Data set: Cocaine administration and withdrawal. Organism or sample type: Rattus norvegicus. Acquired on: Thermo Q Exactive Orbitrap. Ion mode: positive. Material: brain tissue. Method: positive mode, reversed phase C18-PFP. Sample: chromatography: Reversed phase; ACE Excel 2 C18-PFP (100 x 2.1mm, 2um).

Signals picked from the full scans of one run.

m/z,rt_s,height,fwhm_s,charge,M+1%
757.9,48,4.5e4,2,-,-
855.9,48,3.6e4,3,-,-
171.1,48,7.6e4,4,-,-
775.6,48,7.6e4,2,-,-
428.8,48,6.8e4,3,1,17
679.0,49,4.9e4,2,1,39
311.1,49,3.0e4,4,-,-
203.1,49,1.1e5,2,-,-
168.1,49,1.0e5,5,-,-
486.1,49,9.3e4,2,-,-
678.1,49,3.1e4,4,-,-
503.7,49,7.3e4,3,-,-
809.8,49,4.7e4,2,1,32
123.1,51,6.7e4,4,-,-
109.5,51,5.1e4,6,-,-
212.1,51,4.8e4,2,-,-
184.4,51,4.8e4,8,-,-
89.3,51,3.0e4,6,-,-
295.2,51,2.8e4,3,-,-
198.1,52,1.1e5,2,-,-
321.8,52,3.0e4,4,-,-
130.2,52,7.6e4,2,-,-
351.2,52,6.4e4,2,1,23
322.0,52,3.7e4,3,-,-
413.7,52,3.1e4,2,1,40
129.2,53,1.0e5,2,-,-
251.2,53,2.9e4,3,-,-
666.1,53,1.0e5,2,-,-
180.1,53,5.8e4,7,-,-
648.7,53,5.2e4,3,1,28
764.0,53,3.0e4,3,-,-
267.2,53,6.3e4,2,1,18
143.2,53,4.6e4,4,-,-
166.2,53,2.8e4,8,-,-
683.3,54,4.8e4,3,-,-
249.1,54,8.5e4,2,1,17
212.2,54,3.9e4,2,-,-
391.1,55,3.5e4,2,1,29
514.9,55,3.5e4,2,-,-
167.1,55,3.2e4,12,-,-
192.1,55,3.2e4,7,-,-
416.8,55,9.1e4,3,1,21
433.9,55,8.4e4,3,1,23
368.8,55,5.9e4,2,-,-
224.1,55,3.5e4,10,-,-
154.1,56,9.2e4,2,-,-
257.1,56,7.0e4,2,1,20
348.2,56,4.3e4,2,1,15
194.1,56,3.7e4,3,-,-
256.2,56,3.6e4,2,-,-
456.0,56,4.6e4,2,1,44
260.2,56,4.3e4,2,-,-
231.1,56,3.0e4,4,-,-
534.1,56,7.4e4,2,-,-
179.0,57,4.8e4,4,-,-
215.7,57,4.2e4,3,-,-
521.8,57,3.1e4,2,-,-
486.9,58,1.1e5,2,1,31
158.5,58,5.9e4,2,-,-
233.1,58,3.4e4,5,-,-
305.0,58,2.8e4,3,-,-
177.9,58,1.0e5,3,-,-
209.1,58,5.9e4,3,-,-
216.1,58,3.4e4,5,-,-
318.9,58,3.1e4,3,-,-
256.1,58,3.6e4,2,-,-
194.9,59,6.5e4,2,-,-
265.1,59,4.6e4,2,-,-
242.6,59,4.3e4,2,-,-
157.2,59,4.2e4,3,-,-
219.1,60,1.1e5,2,-,-
286.0,60,4.0e4,3,-,-
946.0,60,8.2e4,2,1,42
148.1,60,6.2e4,3,-,-
926.7,61,6.2e4,6,1,37
225.0,61,4.2e4,2,-,-
103.3,62,4.5e4,7,-,-
845.4,62,1.1e5,3,-,-
810.8,62,6.2e4,4,1,43
227.4,62,5.7e4,3,-,-
882.0,62,5.5e4,6,1,37
856.3,62,3.8e4,2,-,-
454.2,62,3.5e4,3,1,27
182.0,62,3.2e4,6,-,-
247.1,63,5.1e4,2,1,26
167.1,63,9.3e4,3,-,-
641.7,63,3.0e4,3,-,-
184.1,63,2.7e4,3,-,-
168.1,63,5.2e4,3,-,-
335.9,63,3.0e4,2,-,-
281.8,63,2.9e4,3,-,-
338.8,64,9.7e4,3,1,24
279.8,64,9.6e4,2,-,-
203.2,64,8.0e4,2,-,-
117.1,64,3.8e4,5,-,-
325.1,64,3.2e4,5,-,-
261.8,64,3.2e4,3,-,-
108.3,64,7.3e4,3,-,-
192.2,64,4.6e4,6,-,-
352.8,65,1.1e5,2,1,34
109.0,65,1.0e5,4,-,-
996.3,65,5.7e4,2,-,-
918.9,65,3.9e4,3,1,69
369.7,65,3.9e4,2,-,-
261.0,65,3.6e4,2,-,-
520.3,65,3.3e4,1,-,-
371.0,65,3.0e4,4,-,-
671.3,65,7.3e4,2,-,-
839.2,65,4.7e4,3,-,-
932.6,65,4.3e4,1,-,-
849.5,65,3.7e4,3,-,-
369.1,65,3.1e4,2,-,-
671.7,66,1.2e5,3,-,-
925.4,66,5.3e4,2,-,-
933.4,66,5.1e4,1,1,65
924.2,66,4.1e4,2,-,-
673.8,66,3.3e4,2,-,-
915.9,66,2.9e4,2,-,-
981.0,66,2.7e4,1,-,-
212.9,66,5.0e4,2,-,-
320.6,66,3.2e4,2,-,-
327.9,66,7.1e4,2,1,17
107.2,66,7.0e4,2,-,-
136.2,66,5.2e4,2,-,-
916.8,66,4.8e4,3,-,-
984.5,66,4.1e4,1,-,-
654.5,66,3.5e4,2,-,-
825.2,66,3.3e4,2,-,-
908.9,66,3.2e4,1,1,70
999.6,66,2.9e4,2,-,-
487.5,67,4.5e4,3,-,-
982.1,67,3.7e4,3,-,-
327.3,67,3.5e4,2,-,-
906.7,67,3.1e4,2,-,-
814.2,67,3.0e4,1,-,-
214.0,67,2.8e4,3,-,-
484.9,67,3.2e4,2,-,-
296.9,67,8.5e4,2,-,-
465.3,67,4.6e4,2,-,-
261.2,68,8.3e4,1,-,-
990.1,68,7.5e4,2,-,-
285.9,68,6.5e4,2,-,-
972.8,68,3.7e4,3,1,76
250.2,68,8.2e4,2,-,-
258.2,68,7.5e4,2,-,-
415.7,68,6.4e4,2,1,22
215.2,68,4.7e4,2,-,-
273.1,68,4.6e4,2,-,-
454.1,68,4.6e4,2,1,34
375.4,68,3.9e4,2,1,33
751.5,68,3.0e4,2,1,41
180.9,68,1.1e5,3,-,-
224.1,68,6.2e4,9,-,-
113.2,68,6.0e4,2,-,-
262.1,68,5.9e4,2,1,26
189.1,68,5.6e4,2,-,-
216.2,68,3.9e4,4,-,-
497.6,68,3.2e4,3,-,-
670.4,68,3.1e4,2,-,-
349.4,68,2.9e4,3,-,-
251.1,68,2.8e4,5,-,-
211.1,69,3.1e4,7,-,-
88.2,69,1.2e5,3,-,-
105.1,69,1.0e5,5,-,-
195.0,69,5.0e4,8,-,-
350.0,70,4.5e4,4,-,-
80.3,71,8.0e4,5,-,-
594.2,72,3.2e4,2,-,-
282.2,73,1.2e5,2,-,-
286.3,73,4.6e4,3,1,18
209.1,73,3.0e4,6,-,-
236.0,73,2.8e4,7,-,-
238.1,73,3.5e4,3,-,-
684.4,74,3.6e4,2,1,60
649.7,74,3.2e4,2,-,-
677.5,74,2.8e4,4,-,-
666.6,74,1.3e5,2,1,25
675.2,74,7.4e4,3,-,-
258.1,74,6.8e4,3,-,-
144.2,74,4.9e4,4,-,-
730.2,74,4.8e4,3,1,48
765.5,74,3.7e4,3,1,67
338.5,74,3.1e4,3,-,-
507.2,74,2.7e4,2,1,32
346.2,74,1.2e5,2,1,18
756.2,74,9.6e4,3,-,-
810.8,74,4.7e4,3,-,-
837.0,74,4.5e4,2,-,-
811.7,74,4.5e4,3,1,11
837.8,74,4.2e4,3,1,27
324.0,74,4.2e4,4,-,-
756.8,74,3.6e4,3,-,-
255.6,74,2.7e4,3,-,-
837.5,75,8.6e4,3,1,13
819.3,75,6.9e4,3,-,-
729.8,75,6.1e4,2,-,-
648.9,75,3.5e4,4,-,-
896.6,75,1.3e5,2,-,-
904.4,75,1.3e5,2,-,-
896.0,75,1.2e5,2,-,-
814.9,75,7.5e4,1,-,-
986.1,75,7.5e4,3,-,-
905.1,75,4.6e4,2,-,-
891.0,75,4.1e4,1,-,-
892.3,75,3.9e4,3,1,47
823.4,75,3.8e4,3,-,-
847.3,75,2.9e4,2,1,36
909.7,76,1.3e5,2,1,26
972.0,76,1.2e5,2,1,79
977.7,76,1.1e5,2,1,17
360.2,76,4.3e4,2,1,28
973.6,76,3.1e4,3,-,-
976.9,76,9.7e4,2,-,-
985.5,76,8.3e4,2,1,34
269.2,76,5.9e4,2,-,-
184.3,76,3.1e4,5,-,-
900.2,76,3.0e4,3,-,-
281.9,77,1.1e5,2,-,-
991.4,77,5.9e4,2,1,31
910.2,77,5.4e4,3,-,-
442.2,77,4.8e4,3,-,-
478.2,77,4.4e4,1,1,36
985.1,77,3.7e4,4,-,-
129.2,77,3.3e4,18,-,-
999.3,77,3.1e4,3,-,-
83.0,77,3.0e4,7,-,-
353.6,77,1.0e5,2,1,28
330.8,77,8.6e4,2,-,-
177.1,77,7.2e4,2,1,22
990.7,77,6.4e4,3,-,-
138.3,77,2.9e4,3,-,-
354.0,77,7.8e4,3,1,37
376.1,77,5.0e4,2,1,20
146.3,77,4.9e4,4,-,-
253.2,77,4.3e4,2,-,-
189.1,77,3.5e4,6,-,-
387.2,78,1.0e5,2,1,22
298.2,78,4.2e4,2,-,-
325.0,78,3.7e4,3,-,-
161.2,78,3.1e4,3,-,-
148.1,78,7.2e4,2,-,-
314.9,79,5.5e4,2,-,-
157.2,79,4.6e4,3,-,-
193.3,79,3.9e4,3,-,-
488.0,79,1.2e5,2,-,-
916.8,79,9.5e4,2,-,-
371.0,79,7.4e4,2,1,33
753.5,79,4.9e4,2,-,-
422.9,79,3.8e4,2,1,30
330.0,79,3.7e4,5,-,-
261.8,80,8.7e4,2,1,20
269.2,80,8.2e4,2,1,22
240.2,80,4.1e4,2,-,-
749.4,80,3.9e4,3,1,46
425.9,80,3.8e4,2,1,35
433.7,80,3.7e4,2,-,-
261.3,80,4.1e4,3,-,-
592.6,80,3.2e4,2,-,-
206.2,81,4.3e4,2,-,-
203.2,81,3.3e4,3,-,-
325.0,81,3.2e4,5,-,-
544.1,81,3.1e4,2,-,-
95.8,81,8.7e4,3,-,-
278.1,81,7.2e4,1,-,-
400.1,81,5.6e4,1,1,35
341.9,81,3.5e4,4,-,-
255.6,81,1.1e5,2,-,-
364.0,81,8.9e4,5,-,-
361.2,81,8.1e4,2,1,37
387.1,81,5.3e4,4,-,-
174.2,82,1.2e5,2,-,-
510.0,82,7.5e4,2,1,27
383.1,82,1.1e5,2,1,29
180.2,82,7.4e4,6,-,-
349.0,82,6.9e4,5,1,23
353.8,82,4.0e4,3,-,-
314.3,82,3.1e4,2,-,-
466.6,82,3.0e4,3,1,41
220.0,82,3.0e4,14,-,-
218.1,83,4.1e4,2,-,-
311.1,83,3.8e4,2,-,-
236.1,83,3.7e4,2,-,-
258.1,83,3.6e4,2,-,-
226.2,83,3.6e4,2,-,-
159.1,83,3.1e4,3,-,-
485.9,83,3.8e4,2,1,23
364.8,83,1.1e5,2,-,-
357.1,83,4.2e4,2,1,21
230.2,83,3.0e4,2,-,-
208.1,84,4.8e4,2,-,-
175.2,85,1.2e5,2,-,-
259.1,85,6.4e4,2,-,-
331.0,85,4.1e4,3,-,-
176.2,85,3.9e4,4,-,-
219.1,85,3.7e4,3,-,-
209.9,85,3.7e4,7,-,-
201.1,85,3.1e4,15,-,-
304.2,85,2.8e4,4,-,-
211.0,85,3.2e4,3,-,-
346.1,85,8.5e4,4,1,32
312.7,86,7.0e4,2,-,-
245.0,86,3.7e4,4,-,-
479.6,86,2.8e4,4,1,50
193.0,86,6.9e4,3,-,-
473.8,86,6.5e4,2,1,15
461.7,86,6.5e4,2,1,17
172.9,86,4.5e4,3,-,-
248.9,86,3.8e4,3,-,-
192.0,87,9.6e4,3,-,-
699.8,87,4.0e4,2,-,-
191.3,87,3.8e4,4,-,-
312.3,87,3.4e4,4,-,-
237.1,87,3.2e4,3,-,-
406.7,87,1.0e5,2,-,-
476.1,87,4.9e4,3,-,-
389.8,87,4.0e4,1,-,-
299.8,87,3.1e4,2,1,31
87.2,87,3.1e4,6,-,-
700.1,87,3.0e4,2,-,-
236.1,87,3.0e4,4,-,-
203.2,87,2.9e4,2,-,-
105.1,88,7.9e4,2,-,-
220.1,88,5.3e4,2,-,-
205.0,88,4.9e4,2,-,-
164.1,88,3.4e4,2,-,-
215.2,88,3.2e4,2,-,-
152.1,88,2.8e4,2,-,-
176.2,89,4.2e4,1,-,-
566.9,89,4.0e4,3,-,-
166.3,89,3.1e4,3,-,-
431.1,89,3.0e4,3,1,32
536.2,89,1.3e5,2,-,-
194.9,89,1.0e5,2,-,-
89.3,89,1.0e5,2,-,-
138.2,89,7.2e4,2,-,-
819.6,89,7.1e4,2,-,-
417.3,89,4.2e4,2,-,-
669.8,89,4.0e4,2,1,56
935.0,89,3.2e4,1,-,-
698.9,89,2.8e4,2,-,-
667.4,89,4.9e4,1,-,-
189.7,89,2.8e4,3,-,-
561.8,90,7.5e4,2,-,-
297.0,90,4.0e4,3,-,-
504.9,90,3.0e4,2,1,37
322.9,91,7.7e4,2,1,19
375.1,91,5.4e4,2,-,-
245.0,91,3.4e4,3,-,-
510.1,91,8.9e4,2,1,36
380.0,91,7.2e4,2,-,-
391.1,91,3.9e4,3,-,-
249.0,91,2.7e4,3,-,-
255.5,92,9.9e4,2,-,-
257.1,92,6.3e4,2,-,-
397.2,92,3.5e4,2,-,-
105.2,92,4.6e4,21,-,-
146.2,92,4.3e4,5,-,-
205.1,92,4.1e4,6,-,-
223.1,92,4.0e4,9,-,-
541.4,92,3.0e4,2,-,-
277.1,92,2.8e4,2,-,-
405.5,92,7.0e4,2,1,11
540.2,92,4.1e4,2,-,-
203.1,92,3.3e4,2,-,-
140.1,93,4.8e4,2,-,-
236.2,93,2.8e4,2,-,-
252.3,93,3.0e4,2,-,-
271.2,94,5.7e4,2,1,24
127.2,94,5.0e4,5,-,-
178.1,94,4.3e4,2,-,-
283.9,94,3.5e4,1,-,-
318.2,94,3.3e4,2,-,-
310.2,94,4.9e4,6,-,-
237.2,94,4.7e4,2,-,-
194.2,94,1.1e5,3,-,-
213.0,94,4.3e4,3,-,-
243.3,95,6.6e4,2,-,-
586.6,95,4.3e4,2,1,17
153.2,95,4.1e4,20,-,-
189.1,95,3.5e4,6,-,-
472.9,95,3.3e4,2,1,27
361.3,95,2.9e4,2,-,-
485.4,95,2.7e4,2,1,45
226.2,95,5.6e4,2,-,-
456.0,96,6.5e4,5,-,-
152.2,96,3.5e4,18,-,-
221.1,96,3.5e4,3,-,-
131.2,96,3.2e4,18,-,-
393.0,96,3.0e4,2,1,40
259.1,97,4.6e4,2,-,-
389.1,97,2.8e4,2,-,-
227.9,97,6.5e4,2,-,-
239.1,97,4.1e4,3,-,-
264.1,98,5.4e4,3,-,-
253.2,98,4.8e4,3,-,-
234.1,98,4.5e4,2,-,-
427.2,98,3.4e4,2,-,-
186.1,98,8.1e4,18,-,-
255.4,98,4.3e4,2,-,-
168.2,98,8.9e4,3,-,-
